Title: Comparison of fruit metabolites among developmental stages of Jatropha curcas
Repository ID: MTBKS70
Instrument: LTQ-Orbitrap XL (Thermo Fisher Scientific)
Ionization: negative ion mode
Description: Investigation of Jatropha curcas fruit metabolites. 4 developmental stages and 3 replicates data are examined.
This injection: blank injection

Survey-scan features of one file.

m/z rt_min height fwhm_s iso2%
268.961 32.89 3.2e4 19 -
402.152 32.91 6.0e4 18 -
573.067 32.94 5.5e4 64 -
578.111 32.94 3.5e4 26 -
593.066 32.94 3.1e4 14 -
532.128 33.00 3.3e4 49 -
1041.604 33.06 4.3e4 44 -
403.145 33.06 4.3e4 9 -
412.965 33.06 3.1e4 19 -
389.235 33.09 4.2e4 25 -
867.290 33.12 4.4e4 18 -
188.679 33.12 2.9e4 39 -
576.896 33.15 6.6e4 18 -
1305.949 33.15 3.1e4 12 -
194.988 33.18 4.2e4 44 -
649.364 33.21 4.3e4 26 -
449.311 33.21 4.2e4 14 -
728.271 33.21 3.8e4 57 -
728.234 33.21 3.1e4 14 -
402.147 33.24 4.4e4 26 -
364.891 33.24 4.1e4 37 -
576.918 33.27 3.7e4 25 -
576.851 33.27 3.7e4 23 -
380.975 33.27 3.6e4 21 -
197.913 33.27 2.9e4 48 -
661.388 33.30 5.4e4 11 -
829.319 33.30 4.3e4 44 -
1162.674 33.30 4.3e4 53 -
435.241 33.30 4.0e4 18 -
481.255 33.30 3.6e4 37 -
348.110 33.30 3.2e4 7 -
551.253 33.30 3.2e4 19 -
348.090 33.33 5.2e4 19 -
244.985 33.33 3.4e4 18 -
494.122 33.39 4.2e4 11 -
445.234 33.39 3.5e4 39 -
791.645 33.39 2.9e4 19 -
749.531 33.42 4.3e4 41 -
578.110 33.42 4.3e4 23 -
746.504 33.44 3.5e4 42 -
